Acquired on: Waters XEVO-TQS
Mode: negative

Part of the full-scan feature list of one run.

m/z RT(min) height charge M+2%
217.384 0.41 6.1e6 - -
217.448 0.41 4.5e6 - -
217.576 0.41 2.6e6 - -
212.966 0.41 2.0e6 - -
217.640 0.41 1.6e6 - -
255.614 0.41 1.6e6 - -
219.305 0.41 8.9e5 - -
58.434 0.44 9.7e6 - -
133.237 0.44 2.4e6 - -
61.765 0.44 2.3e6 - -
59.587 0.44 1.8e6 - -
137.208 0.44 1.6e6 - -
59.651 0.44 1.2e6 - -
179.026 0.44 9.5e5 - -
178.962 0.44 9.3e5 - -
59.908 0.44 8.5e5 - -
119.084 0.44 7.9e5 - -
136.119 0.44 7.8e5 - -
58.306 0.48 4.9e6 - -
58.242 0.48 3.7e6 - -
58.178 0.48 2.3e6 - -
132.469 0.48 1.2e6 - -
235.058 0.48 1.0e6 - -
59.972 0.48 1.0e6 - -
118.828 0.48 9.8e5 - -
174.799 0.48 9.6e5 - -
179.090 0.48 8.5e5 - -
134.518 0.51 3.3e6 - -
174.863 0.51 1.3e6 - -
112.744 0.51 1.1e6 - -
218.153 0.51 8.3e5 - -
217.961 0.51 7.8e5 - -
169.356 0.54 1.7e6 - -
168.460 0.54 1.3e6 - -
96.925 0.58 9.2e5 - -
212.838 0.58 7.3e5 - -
255.101 0.65 2.6e6 - -
240.950 0.65 1.3e6 - -
233.265 0.68 2.1e6 - -
178.706 0.68 1.1e6 - -
562.950 0.68 6.0e5 - -
213.286 0.68 5.1e5 - -
112.680 0.71 1.6e6 - -
232.881 0.71 1.0e6 - -
118.764 0.75 1.1e6 - -
218.985 0.75 1.0e6 - -
182.484 0.75 9.8e5 - -
113.192 0.75 6.4e5 - -
240.629 0.75 6.2e5 - -
59.395 0.78 6.0e6 - -
141.114 0.78 3.9e6 - -
140.730 0.78 3.8e6 - -
60.036 0.78 2.1e6 - -
140.538 0.78 1.9e6 - -
255.549 0.78 1.7e6 - -
113.000 0.78 1.5e6 - -
178.770 0.78 1.3e6 - -
135.991 0.78 1.2e6 - -
136.504 0.78 1.0e6 - -
59.715 0.78 1.0e6 - -
283.084 0.78 9.5e5 - -
255.678 0.78 7.4e5 - -
339.112 0.78 6.3e5 - -
58.434 0.82 9.7e6 - -
58.114 0.82 1.3e6 - -
133.301 0.82 1.3e6 - -
137.144 0.82 1.2e6 - -
232.561 0.82 1.1e6 - -
232.625 0.82 8.9e5 - -
141.050 0.85 4.3e6 - -
58.306 0.85 3.8e6 - -
141.243 0.85 3.4e6 - -
59.651 0.85 2.0e6 - -
58.178 0.85 1.9e6 - -
168.780 0.85 1.9e6 - -
233.329 0.85 1.6e6 - -
112.936 0.85 1.5e6 - -
169.420 0.85 1.4e6 - -
283.276 0.85 1.4e6 - -
219.434 0.85 9.9e5 - -
58.370 0.88 8.2e6 - -
217.512 0.88 3.5e6 - -
182.612 0.88 1.7e6 - -
60.100 0.88 1.7e6 - -
112.872 0.88 8.3e5 - -
221.098 0.88 6.8e5 - -
216.424 0.95 2.2e6 - -
178.898 0.95 1.4e6 - -
736.322 0.99 6.7e5 - -
241.142 1.05 9.8e5 - -
218.281 1.09 1.7e6 - -
254.781 1.09 9.2e5 - -
58.242 1.12 4.0e6 - -
183.316 1.12 1.8e6 - -
113.064 1.12 1.6e6 - -
255.614 1.12 1.5e6 - -
255.549 1.12 8.3e5 - -
182.868 1.16 2.3e6 - -
118.892 1.16 1.6e6 - -
118.956 1.16 1.3e6 - -
